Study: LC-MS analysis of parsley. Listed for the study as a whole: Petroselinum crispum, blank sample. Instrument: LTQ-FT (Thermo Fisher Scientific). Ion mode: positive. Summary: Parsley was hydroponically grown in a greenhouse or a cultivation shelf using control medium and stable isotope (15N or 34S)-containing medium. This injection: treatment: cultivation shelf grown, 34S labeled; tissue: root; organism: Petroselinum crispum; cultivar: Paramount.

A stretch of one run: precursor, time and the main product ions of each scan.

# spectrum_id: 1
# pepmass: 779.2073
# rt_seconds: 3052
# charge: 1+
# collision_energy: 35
Product m/z | int
271.0889 | 0.89
272.1691 | 0.02
433.1417 | 0.12
475.2281 | 0.04
519.1451 | 1.00
520.1564 | 0.05
531.3017 | 0.04
693.2286 | 0.05
761.2800 | 0.02
$$$$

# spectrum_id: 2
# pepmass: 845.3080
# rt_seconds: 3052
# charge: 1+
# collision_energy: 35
Product m/z | int
310.9808 | 0.15
343.2078 | 0.21
389.3822 | 0.20
408.2382 | 0.17
511.2839 | 0.18
518.9427 | 0.30
556.0988 | 0.20
615.4334 | 0.17
657.3552 | 0.15
662.4218 | 0.13
663.4745 | 0.23
669.1021 | 0.20
683.1624 | 0.34
693.4504 | 0.24
694.7415 | 0.20
716.6615 | 0.26
725.0789 | 0.26
741.6356 | 0.13
743.4965 | 0.17
764.4304 | 0.13
770.5352 | 0.21
791.6075 | 0.44
801.5460 | 0.21
808.6280 | 0.13
809.4756 | 0.18
815.3661 | 0.21
826.5151 | 0.18
827.3456 | 1.00
$$$$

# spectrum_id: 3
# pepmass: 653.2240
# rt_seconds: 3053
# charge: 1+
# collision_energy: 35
Product m/z | int
201.1290 | 0.04
251.2197 | 0.05
271.0794 | 1.00
272.1176 | 0.73
273.1752 | 0.38
279.1841 | 0.05
291.1989 | 0.23
295.1079 | 0.25
311.1407 | 0.33
313.1644 | 0.58
323.2196 | 0.68
325.1914 | 0.33
333.2813 | 0.07
341.0669 | 0.11
365.2419 | 0.07
377.2539 | 0.04
401.3260 | 0.22
403.2771 | 0.05
419.2427 | 0.07
431.2632 | 0.14
437.1284 | 0.07
472.4816 | 0.04
476.0605 | 0.05
519.0719 | 0.22
520.1509 | 0.56
521.2150 | 0.91
565.6405 | 0.06
567.3820 | 0.06
569.1429 | 0.04
587.2647 | 0.20
599.4609 | 0.08
605.2570 | 0.22
617.2990 | 0.12
623.1653 | 0.71
634.1589 | 0.06
635.2486 | 0.45
$$$$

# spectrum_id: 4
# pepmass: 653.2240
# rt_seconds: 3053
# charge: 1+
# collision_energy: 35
Product m/z | int
201.1381 | 0.04
251.2514 | 0.04
253.1600 | 0.03
271.1316 | 0.10
272.1125 | 0.08
273.1942 | 0.07
279.1855 | 0.04
283.1914 | 0.08
291.1986 | 0.21
295.1303 | 0.40
309.2914 | 0.06
311.1731 | 0.42
313.1473 | 0.66
323.1912 | 1.00
325.2607 | 0.53
335.2522 | 0.07
341.0043 | 0.16
347.2546 | 0.05
353.2318 | 0.05
365.1126 | 0.12
377.2437 | 0.06
401.2654 | 0.22
413.2312 | 0.05
419.2900 | 0.12
431.3179 | 0.08
437.2605 | 0.08
449.2529 | 0.04
455.2260 | 0.05
520.3068 | 0.03
521.2138 | 0.10
587.1632 | 0.19
599.2735 | 0.06
605.1845 | 0.21
617.2087 | 0.15
623.0972 | 0.73
635.1586 | 0.20
$$$$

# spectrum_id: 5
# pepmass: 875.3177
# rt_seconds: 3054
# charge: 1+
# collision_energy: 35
Product m/z | int
437.2033 | 0.03
455.4347 | 0.13
456.4106 | 0.06
474.3119 | 0.03
478.3419 | 0.06
485.1328 | 0.03
495.1089 | 0.10
496.1697 | 0.08
524.5909 | 0.06
549.3074 | 0.10
550.6431 | 0.03
565.3368 | 0.04
566.3267 | 0.14
567.3058 | 0.07
584.9457 | 0.07
599.4304 | 0.21
600.3730 | 0.04
602.2796 | 0.05
617.5482 | 0.20
618.3369 | 0.07
624.2787 | 0.04
643.5381 | 0.03
671.2241 | 0.03
684.3978 | 0.05
702.2794 | 0.06
728.2990 | 0.58
729.2781 | 0.17
746.3002 | 1.00
747.3294 | 0.50
786.0754 | 0.03
800.3757 | 0.08
801.4431 | 0.04
814.4618 | 0.05
831.3597 | 0.05
857.3759 | 0.89
858.3783 | 0.35
$$$$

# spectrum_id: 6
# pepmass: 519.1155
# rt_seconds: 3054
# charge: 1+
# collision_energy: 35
Product m/z | int
271.0775 | 1.00
433.0892 | 0.04
$$$$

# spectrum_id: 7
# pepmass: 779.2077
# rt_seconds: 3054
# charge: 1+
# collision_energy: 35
Product m/z | int
271.0967 | 0.89
433.1755 | 0.09
475.2512 | 0.03
501.1958 | 0.02
519.1704 | 1.00
520.1374 | 0.02
531.2634 | 0.06
693.1481 | 0.04
$$$$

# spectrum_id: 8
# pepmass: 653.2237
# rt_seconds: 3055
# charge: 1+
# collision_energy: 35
Product m/z | int
253.0470 | 0.04
271.1317 | 1.00
272.1137 | 0.60
273.1135 | 0.35
279.1351 | 0.05
283.1253 | 0.09
291.0659 | 0.20
295.0738 | 0.41
311.1599 | 0.36
313.1093 | 0.46
323.2146 | 0.64
325.2230 | 0.32
333.2360 | 0.06
341.1974 | 0.15
347.1557 | 0.06
353.2760 | 0.07
365.1171 | 0.13
401.1851 | 0.12
413.1693 | 0.05
419.2623 | 0.07
431.2709 | 0.06
435.2284 | 0.04
437.1743 | 0.07
449.3419 | 0.05
467.1262 | 0.05
519.2567 | 0.18
520.1714 | 0.59
521.2210 | 0.60
567.0890 | 0.05
587.2034 | 0.22
599.2466 | 0.10
605.1396 | 0.21
617.3171 | 0.23
623.1329 | 0.57
634.5274 | 0.09
635.3586 | 0.36
$$$$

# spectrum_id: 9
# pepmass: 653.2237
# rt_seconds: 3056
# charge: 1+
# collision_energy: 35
Product m/z | int
253.1554 | 0.04
271.1238 | 0.08
272.1553 | 0.05
273.1981 | 0.05
279.1504 | 0.05
283.1407 | 0.08
291.2007 | 0.22
295.1800 | 0.39
309.2401 | 0.06
311.1934 | 0.43
313.0708 | 0.64
323.1798 | 1.00
325.1938 | 0.55
329.1856 | 0.04
335.2173 | 0.07
341.1452 | 0.17
347.2776 | 0.06
353.2181 | 0.05
365.1881 | 0.12
377.2557 | 0.07
401.2177 | 0.20
413.2460 | 0.04
419.2045 | 0.13
431.2876 | 0.09
437.2765 | 0.09
449.3264 | 0.06
455.2832 | 0.04
521.1240 | 0.07
569.2335 | 0.04
587.2883 | 0.18
599.3039 | 0.08
605.1520 | 0.19
617.2189 | 0.14
623.1087 | 0.71
624.1553 | 0.04
635.2075 | 0.20
$$$$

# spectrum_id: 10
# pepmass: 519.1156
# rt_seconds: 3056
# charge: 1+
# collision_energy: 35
Product m/z | int
271.1039 | 1.00
433.1173 | 0.04
$$$$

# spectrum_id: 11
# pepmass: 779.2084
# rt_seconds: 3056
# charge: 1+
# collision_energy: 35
Product m/z | int
271.1108 | 0.88
433.1304 | 0.09
475.2466 | 0.03
519.1536 | 1.00
520.2188 | 0.03
531.2650 | 0.05
693.2972 | 0.04
761.2715 | 0.02
$$$$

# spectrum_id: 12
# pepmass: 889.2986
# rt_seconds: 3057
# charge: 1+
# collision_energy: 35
Product m/z | int
599.6126 | 0.02
745.5751 | 0.04
747.2997 | 1.00
782.5249 | 0.03
833.5731 | 0.03
834.3540 | 0.03
840.0547 | 0.05
844.5388 | 0.02
856.8578 | 0.07
857.5565 | 0.52
$$$$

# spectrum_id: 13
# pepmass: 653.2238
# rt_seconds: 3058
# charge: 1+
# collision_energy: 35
Product m/z | int
201.0443 | 0.04
251.2356 | 0.04
271.1342 | 0.09
272.1483 | 0.06
273.1871 | 0.06
279.1650 | 0.06
283.1875 | 0.09
291.1818 | 0.24
295.2212 | 0.42
309.2395 | 0.05
311.1826 | 0.45
313.0884 | 0.67
323.1676 | 1.00
325.1798 | 0.58
329.1772 | 0.04
335.2909 | 0.07
341.1180 | 0.18
347.2534 | 0.06
353.1952 | 0.06
365.2086 | 0.15
377.2405 | 0.06
401.2778 | 0.22
413.2684 | 0.04
419.2899 | 0.14
431.2708 | 0.09
437.2596 | 0.07
449.2059 | 0.06
455.2921 | 0.04
521.1812 | 0.09
587.1890 | 0.21
599.2263 | 0.07
605.1588 | 0.23
617.2193 | 0.15
623.0616 | 0.74
624.2767 | 0.04
635.1711 | 0.20
$$$$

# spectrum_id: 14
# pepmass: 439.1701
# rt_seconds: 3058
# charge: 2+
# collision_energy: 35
Product m/z | int
144.9775 | 0.09
181.0553 | 0.03
274.1788 | 0.08
309.0902 | 0.05
310.1294 | 0.18
311.2346 | 0.02
356.6086 | 0.02
364.8845 | 0.44
365.7206 | 0.25
373.8515 | 0.14
374.8215 | 0.07
391.9677 | 0.03
392.8243 | 0.03
400.8853 | 0.21
401.8817 | 0.02
406.8205 | 0.03
407.7770 | 0.05
419.3849 | 0.02
420.6118 | 0.03
421.2919 | 0.03
429.4001 | 1.00
430.1899 | 0.92
457.2693 | 0.05
549.3185 | 0.02
550.3588 | 0.02
566.3513 | 0.13
567.2685 | 0.09
568.3951 | 0.05
584.1411 | 0.08
585.3548 | 0.04
586.2895 | 0.18
746.2881 | 0.04
$$$$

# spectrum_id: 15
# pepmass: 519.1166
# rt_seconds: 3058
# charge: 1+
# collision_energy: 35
Product m/z | int
271.0911 | 1.00
433.1186 | 0.04
$$$$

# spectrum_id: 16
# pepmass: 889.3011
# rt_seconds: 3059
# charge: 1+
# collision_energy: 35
Product m/z | int
672.2689 | 0.03
746.4102 | 0.09
747.3549 | 1.00
759.5379 | 0.03
857.3631 | 0.49
$$$$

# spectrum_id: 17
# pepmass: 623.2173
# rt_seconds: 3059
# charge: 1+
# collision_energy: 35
Product m/z | int
253.1110 | 0.10
257.1741 | 0.04
283.1473 | 0.23
295.0768 | 0.12
303.3626 | 0.06
309.1270 | 0.16
311.2300 | 0.17
313.1345 | 0.19
321.1885 | 0.10
323.2314 | 0.21
333.1454 | 0.10
335.2382 | 0.20
347.0854 | 0.06
353.2249 | 0.11
359.3105 | 0.05
365.2559 | 0.03
369.1541 | 0.07
373.2692 | 0.09
377.2404 | 0.21
383.2492 | 0.05
389.2795 | 0.11
391.3772 | 0.04
401.2485 | 1.00
419.2477 | 0.45
437.2025 | 0.22
455.4088 | 0.11
463.0615 | 0.02
499.2659 | 0.02
551.1761 | 0.03
557.7663 | 0.02
569.2222 | 0.19
586.6664 | 0.06
587.2798 | 0.81
604.6560 | 0.08
605.2766 | 0.64
$$$$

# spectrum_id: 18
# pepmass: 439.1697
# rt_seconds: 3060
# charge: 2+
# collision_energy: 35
Product m/z | int
145.0103 | 0.06
181.0652 | 0.03
274.0970 | 0.04
309.2832 | 0.05
310.1125 | 0.23
311.1913 | 0.03
364.8961 | 0.68
365.7740 | 0.16
373.8326 | 0.15
374.8515 | 0.04
391.8880 | 0.02
392.7658 | 0.02
400.8951 | 0.25
406.9540 | 0.04
407.7321 | 0.04
419.2720 | 0.02
420.3293 | 0.03
421.3208 | 0.03
429.3751 | 1.00
430.2237 | 0.58
548.3522 | 0.02
549.2863 | 0.03
550.3342 | 0.02
566.2723 | 0.15
567.2846 | 0.10
568.3149 | 0.04
584.2165 | 0.05
585.5016 | 0.05
586.2398 | 0.08
728.3809 | 0.03
746.3288 | 0.04
747.3328 | 0.02
$$$$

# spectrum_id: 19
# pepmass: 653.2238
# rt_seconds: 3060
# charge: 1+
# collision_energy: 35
Product m/z | int
271.1209 | 0.19
273.2661 | 0.33
279.2769 | 0.16
295.1680 | 0.54
296.3577 | 0.26
311.1659 | 0.40
313.3334 | 0.24
314.3714 | 0.30
323.2908 | 0.47
324.3071 | 0.67
325.2498 | 0.73
326.1819 | 0.15
327.0936 | 0.85
339.1098 | 0.28
358.2581 | 0.13
367.3184 | 0.11
369.1583 | 0.12
382.1110 | 0.18
385.4031 | 0.10
403.0455 | 0.17
415.3376 | 0.10
420.3607 | 0.11
457.0967 | 0.13
479.2446 | 0.20
522.1972 | 0.38
523.2252 | 0.12
568.4625 | 0.12
589.3034 | 0.18
590.9636 | 0.44
601.1569 | 0.11
605.3961 | 0.11
606.4429 | 0.23
611.4919 | 0.29
625.1410 | 1.00
627.4207 | 0.17
637.2856 | 0.71
$$$$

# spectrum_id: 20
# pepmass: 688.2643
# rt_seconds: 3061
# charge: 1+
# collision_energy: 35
Product m/z | int
311.1808 | 0.06
379.4437 | 0.06
459.1772 | 0.05
465.0266 | 0.09
519.4266 | 0.09
525.4628 | 0.07
533.5725 | 0.04
540.2300 | 0.15
540.8333 | 0.10
546.1590 | 0.05
548.0430 | 0.08
558.9766 | 0.10
565.2724 | 0.07
589.6586 | 0.10
604.5884 | 0.08
612.3198 | 0.09
614.5488 | 0.05
621.1750 | 0.06
623.3611 | 0.29
652.8688 | 1.00
669.3492 | 0.22
670.4164 | 0.32
673.4241 | 0.06
$$$$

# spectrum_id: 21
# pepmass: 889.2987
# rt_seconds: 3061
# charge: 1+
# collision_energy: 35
Product m/z | int
491.1859 | 0.03
566.0626 | 0.02
745.3206 | 0.03
746.1617 | 0.07
747.2349 | 1.00
856.5452 | 0.07
857.4974 | 0.45
871.5419 | 0.04
$$$$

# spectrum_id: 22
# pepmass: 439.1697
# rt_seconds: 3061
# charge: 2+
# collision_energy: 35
Product m/z | int
145.0321 | 0.05
274.2093 | 0.04
310.1154 | 0.05
365.4731 | 0.29
374.5121 | 0.06
401.2221 | 0.04
407.6623 | 0.05
430.1528 | 1.00
430.8630 | 0.05
457.2369 | 0.03
567.3315 | 0.02
586.1660 | 0.14
$$$$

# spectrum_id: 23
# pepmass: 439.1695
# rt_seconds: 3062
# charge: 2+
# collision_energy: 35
Product m/z | int
129.9987 | 0.02
145.0529 | 0.04
180.9556 | 0.04
274.1852 | 0.03
309.1102 | 0.04
310.1236 | 0.30
311.2054 | 0.04
355.9322 | 0.04
364.8283 | 0.90
365.7634 | 0.12
373.8048 | 0.18
374.6981 | 0.03
391.8974 | 0.04
400.8954 | 0.40
407.5882 | 0.03
419.2587 | 0.04
420.2310 | 0.03
421.2946 | 0.02
429.3947 | 1.00
430.2783 | 0.25
548.3877 | 0.03
549.2545 | 0.03
566.2718 | 0.22
567.2536 | 0.10
568.2232 | 0.04
584.1547 | 0.05
585.2122 | 0.02
586.3217 | 0.04
728.4039 | 0.04
746.4124 | 0.07
747.4102 | 0.02
$$$$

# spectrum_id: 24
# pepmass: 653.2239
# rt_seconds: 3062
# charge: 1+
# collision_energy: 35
Product m/z | int
274.1130 | 0.18
277.0591 | 0.44
278.9675 | 0.25
295.2887 | 0.59
296.3323 | 0.33
297.1263 | 0.31
313.0701 | 0.39
313.9365 | 0.29
323.2487 | 0.79
324.3249 | 0.44
339.0053 | 0.16
369.1567 | 0.65
373.2109 | 0.23
382.1931 | 0.50
401.2567 | 0.18
403.3352 | 0.21
421.4074 | 0.21
433.3459 | 0.44
459.4059 | 0.14
469.2486 | 0.16
507.2412 | 0.20
508.5416 | 0.14
526.3430 | 0.30
552.1269 | 0.15
552.9408 | 0.17
571.1022 | 0.24
581.8713 | 0.18
589.2710 | 0.38
593.5225 | 0.25
607.2770 | 0.15
608.4672 | 0.23
609.4162 | 0.16
610.7467 | 0.25
611.5932 | 0.22
625.1443 | 1.00
637.0968 | 0.65
$$$$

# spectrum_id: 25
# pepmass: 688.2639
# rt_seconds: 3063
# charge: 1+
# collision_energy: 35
Product m/z | int
251.2280 | 0.08
275.1982 | 0.05
304.9045 | 0.04
313.2481 | 0.05
325.3828 | 0.05
436.3572 | 0.09
437.3042 | 0.05
438.6721 | 0.10
448.7636 | 0.06
466.9164 | 0.09
489.6975 | 0.05
508.1007 | 0.05
511.2601 | 0.08
524.1629 | 0.10
526.3574 | 0.07
540.3219 | 0.14
542.7520 | 0.20
553.3791 | 0.06
554.2885 | 0.06
557.2025 | 0.05
562.0318 | 0.09
564.7310 | 0.07
568.3168 | 0.08
581.9998 | 0.09
598.5081 | 0.05
601.6666 | 0.07
613.5295 | 0.07
623.0881 | 0.43
626.3032 | 0.34
653.0795 | 1.00
657.1678 | 0.06
660.3625 | 0.05
669.3284 | 0.32
670.3882 | 0.34
678.8298 | 0.06
680.3732 | 0.05
$$$$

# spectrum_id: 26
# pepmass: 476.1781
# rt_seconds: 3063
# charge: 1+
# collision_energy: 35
Product m/z | int
155.0378 | 0.03
170.0425 | 0.22
179.0600 | 0.09
211.0233 | 1.00
319.1931 | 0.23
403.4246 | 0.02
405.0864 | 0.08
422.9711 | 0.10
430.2939 | 0.03
441.0082 | 0.13
448.2474 | 0.06
458.3606 | 0.21
459.2685 | 0.13
466.9966 | 0.04
$$$$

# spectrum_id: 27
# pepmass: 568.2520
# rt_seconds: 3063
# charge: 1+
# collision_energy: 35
Product m/z | int
205.0945 | 0.05
216.9601 | 0.02
259.1762 | 1.00
260.2705 | 0.02
274.1408 | 0.05
277.2628 | 0.02
292.3185 | 0.04
318.2272 | 0.08
370.3217 | 0.05
388.3422 | 0.15
406.3601 | 0.02
421.2897 | 0.13
422.3547 | 0.03
430.3829 | 0.05
439.2242 | 0.06
447.2269 | 0.06
465.2407 | 0.09
475.4144 | 0.02
492.8021 | 0.05
493.4057 | 0.31
506.4053 | 0.02
507.4096 | 0.02
522.2947 | 0.04
532.3796 | 0.05
540.2982 | 0.04
549.2433 | 0.03
550.3351 | 0.52
551.2651 | 0.02
$$$$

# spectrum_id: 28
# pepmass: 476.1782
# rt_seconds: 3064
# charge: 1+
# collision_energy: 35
Product m/z | int
154.9559 | 0.05
170.0507 | 0.18
179.0120 | 0.08
211.1018 | 1.00
247.9691 | 0.02
319.0894 | 0.27
402.2320 | 0.02
405.0060 | 0.08
422.8835 | 0.06
441.1372 | 0.18
448.3077 | 0.09
458.1582 | 0.16
459.0287 | 0.17
$$$$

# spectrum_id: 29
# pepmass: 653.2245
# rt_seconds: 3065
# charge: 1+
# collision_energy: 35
Product m/z | int
185.0376 | 0.20
230.9890 | 0.22
252.9776 | 0.20
271.1727 | 0.45
273.1255 | 0.42
279.0262 | 0.30
315.2327 | 0.22
323.1422 | 0.41
324.3251 | 0.22
333.2166 | 0.22
339.3113 | 0.66
351.3162 | 0.51
355.0894 | 0.20
361.4308 | 0.16
366.1788 | 0.21
368.9630 | 0.46
382.2744 | 1.00
404.2927 | 0.20
461.2883 | 0.20
469.7240 | 0.21
475.4577 | 0.49
492.7638 | 0.17
507.3809 | 0.22
513.1857 | 0.30
520.2315 | 0.28
522.6267 | 0.29
579.9963 | 0.43
581.3669 | 0.45
606.2625 | 0.43
611.3925 | 0.38
619.6110 | 0.17
633.6570 | 0.18
636.5865 | 0.67
637.2745 | 0.29
639.3034 | 0.20
640.3002 | 0.38
$$$$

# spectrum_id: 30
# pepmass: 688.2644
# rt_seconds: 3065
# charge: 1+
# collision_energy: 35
Product m/z | int
311.1525 | 0.06
325.2830 | 0.04
340.9657 | 0.05
440.3444 | 0.03
508.7762 | 0.02
541.3383 | 0.05
546.5477 | 0.04
551.2494 | 0.03
559.3662 | 0.04
584.3507 | 0.06
587.2123 | 0.06
613.9396 | 0.03
623.1608 | 0.29
625.2003 | 0.05
626.4703 | 0.07
642.4551 | 0.03
643.7070 | 0.03
652.1491 | 0.05
653.0007 | 1.00
669.3795 | 0.06
$$$$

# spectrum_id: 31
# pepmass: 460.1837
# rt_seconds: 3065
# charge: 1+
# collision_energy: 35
Product m/z | int
154.1183 | 0.03
163.0418 | 0.04
167.0753 | 0.05
178.0274 | 0.07
188.9926 | 0.04
191.1481 | 0.06
195.0310 | 0.79
207.0296 | 0.02
209.1083 | 0.02
219.1087 | 1.00
231.0111 | 0.02
237.0571 | 0.14
248.0199 | 0.03
261.1769 | 0.77
266.1230 | 0.03
285.1998 | 0.09
303.1554 | 0.41
321.2241 | 0.04
386.8201 | 0.04
389.0755 | 0.14
395.7235 | 0.03
406.9840 | 0.98
422.8690 | 0.02
425.2304 | 0.17
430.2304 | 0.09
441.4038 | 0.04
442.3480 | 0.17
443.0478 | 0.22
451.2247 | 0.04
$$$$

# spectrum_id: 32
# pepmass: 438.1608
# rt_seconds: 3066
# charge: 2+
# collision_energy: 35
Product m/z | int
129.9708 | 0.05
180.9746 | 0.05
247.0676 | 0.03
269.1585 | 0.03
308.1429 | 0.09
309.4271 | 0.05
310.2403 | 0.34
321.9938 | 0.02
355.6859 | 0.03
356.3270 | 0.03
363.8601 | 0.40
364.7304 | 1.00
372.8480 | 0.13
373.7144 | 0.15
386.6852 | 0.04
391.9573 | 0.03
399.8416 | 0.40
400.7454 | 0.32
406.5725 | 0.03
419.2892 | 0.09
420.3029 | 0.04
428.2175 | 0.17
429.0902 | 0.51
429.7455 | 0.06
500.1866 | 0.03
548.2564 | 0.06
549.2474 | 0.05
564.3212 | 0.06
566.1911 | 0.31
567.2364 | 0.05
568.3894 | 0.03
728.3975 | 0.05
744.2514 | 0.08
745.5131 | 0.04
746.3168 | 0.11
798.4122 | 0.03
$$$$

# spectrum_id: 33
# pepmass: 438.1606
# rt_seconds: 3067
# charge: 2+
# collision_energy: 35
Product m/z | int
130.0316 | 0.06
179.0504 | 0.02
181.1021 | 0.07
247.0038 | 0.03
269.1379 | 0.03
308.1357 | 0.09
310.1299 | 0.39
313.2736 | 0.02
322.2256 | 0.03
355.7536 | 0.03
363.8651 | 0.47
364.7332 | 1.00
372.8235 | 0.22
373.7261 | 0.15
386.0144 | 0.04
386.8509 | 0.02
399.8522 | 0.47
400.7549 | 0.32
419.2647 | 0.11
420.3185 | 0.04
428.3542 | 0.26
429.2586 | 0.37
500.2981 | 0.04
548.2759 | 0.04
549.3439 | 0.04
564.2903 | 0.09
566.1859 | 0.30
567.3310 | 0.02
723.2361 | 0.02
726.4152 | 0.03
728.4027 | 0.07
744.1888 | 0.08
745.2148 | 0.04
746.3204 | 0.10
798.3229 | 0.03
$$$$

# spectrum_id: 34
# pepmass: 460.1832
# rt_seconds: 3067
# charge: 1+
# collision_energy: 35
Product m/z | int
167.1520 | 0.02
178.0844 | 0.03
187.2247 | 0.02
191.0277 | 0.02
195.0309 | 0.84
219.0177 | 1.00
237.1413 | 0.10
261.1646 | 0.67
266.0144 | 0.02
285.1660 | 0.09
301.8903 | 0.03
303.0988 | 0.54
319.2512 | 0.04
365.7872 | 0.08
389.0662 | 0.19
407.0686 | 0.86
415.4119 | 0.04
421.7087 | 0.02
425.2729 | 0.22
430.3243 | 0.07
441.2847 | 0.02
442.2330 | 0.10
442.9524 | 0.23
451.2353 | 0.10
$$$$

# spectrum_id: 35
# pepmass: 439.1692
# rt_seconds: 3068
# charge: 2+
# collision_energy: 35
Product m/z | int
145.0358 | 0.04
274.1123 | 0.03
310.0596 | 0.05
365.1281 | 0.13
365.7898 | 0.20
374.0702 | 0.03
374.8526 | 0.05
392.6916 | 0.02
401.3806 | 0.07
407.7000 | 0.04
430.2141 | 1.00
457.2509 | 0.02
567.3095 | 0.03
586.1576 | 0.11
$$$$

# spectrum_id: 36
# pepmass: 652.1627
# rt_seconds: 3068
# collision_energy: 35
Product m/z | int
271.0748 | 1.00
272.1107 | 0.20
403.2174 | 0.02
433.1435 | 0.05
475.2012 | 0.04
519.1452 | 0.67
520.1544 | 0.19
565.1259 | 0.07
566.1269 | 0.03
$$$$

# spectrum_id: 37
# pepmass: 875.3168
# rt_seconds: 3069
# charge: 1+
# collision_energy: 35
Product m/z | int
419.3345 | 0.05
437.2483 | 0.06
477.2949 | 0.04
495.2998 | 0.02
548.4509 | 0.07
564.3182 | 0.13
565.3851 | 0.34
566.4418 | 0.31
568.4034 | 0.02
599.4168 | 0.07
617.2020 | 0.05
684.4503 | 0.02
695.4997 | 0.07
697.2304 | 0.04
702.5375 | 0.04
710.3231 | 0.03
711.3681 | 0.02
713.6913 | 0.02
727.9206 | 0.25
728.5226 | 0.70
745.3823 | 0.31
746.2954 | 1.00
756.2621 | 0.02
782.4741 | 0.04
787.3675 | 0.02
799.4501 | 0.05
800.4809 | 0.19
813.4719 | 0.05
814.5591 | 0.05
830.5610 | 0.10
831.2362 | 0.10
839.3526 | 0.05
856.5685 | 0.16
857.4822 | 0.60
$$$$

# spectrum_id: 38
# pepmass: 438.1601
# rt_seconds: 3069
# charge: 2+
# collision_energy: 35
Product m/z | int
130.0294 | 0.06
181.0010 | 0.06
269.1215 | 0.03
308.1309 | 0.09
309.2419 | 0.02
310.1863 | 0.34
363.8394 | 0.51
364.7310 | 1.00
372.8031 | 0.19
373.7429 | 0.20
385.9506 | 0.04
386.8463 | 0.03
391.0858 | 0.02
399.8838 | 0.53
400.7006 | 0.26
405.8346 | 0.02
419.3099 | 0.10
420.3122 | 0.05
428.4056 | 0.26
429.3135 | 0.43
500.2758 | 0.06
548.3363 | 0.04
549.2854 | 0.04
564.3523 | 0.06
565.6081 | 0.06
566.3127 | 0.28
567.2502 | 0.04
568.4167 | 0.04
695.3635 | 0.03
726.2721 | 0.03
727.3765 | 0.02
728.4175 | 0.06
744.2944 | 0.08
745.4268 | 0.05
746.3641 | 0.09
798.2462 | 0.03
$$$$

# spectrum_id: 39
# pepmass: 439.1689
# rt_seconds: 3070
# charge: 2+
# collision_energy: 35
Product m/z | int
145.0072 | 0.04
274.1385 | 0.03
310.0852 | 0.07
311.1396 | 0.03
365.4590 | 0.35
374.4453 | 0.10
401.3956 | 0.09
407.7162 | 0.04
430.1812 | 1.00
430.8044 | 0.03
567.3085 | 0.04
568.2894 | 0.02
586.2253 | 0.09
$$$$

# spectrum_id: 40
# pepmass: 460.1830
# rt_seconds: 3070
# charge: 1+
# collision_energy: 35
Product m/z | int
134.9804 | 0.04
177.2105 | 0.04
183.2247 | 0.07
183.9673 | 0.04
188.9921 | 0.03
195.1160 | 0.72
207.2240 | 0.04
219.0833 | 0.77
237.0654 | 0.08
261.1886 | 0.61
285.0859 | 0.05
296.0748 | 0.07
302.3235 | 0.08
303.2236 | 0.26
309.2633 | 0.05
326.9089 | 0.05
365.8622 | 0.04
378.3288 | 0.08
379.3561 | 0.04
386.7759 | 0.35
387.3916 | 0.09
389.0855 | 0.28
395.8401 | 0.19
407.0623 | 1.00
414.2547 | 0.04
415.3721 | 0.04
421.8448 | 0.09
425.0860 | 0.25
430.2041 | 0.22
432.0492 | 0.04
436.4975 | 0.12
437.3103 | 0.04
442.5068 | 0.21
445.0192 | 0.04
451.1687 | 0.20
451.8667 | 0.10
$$$$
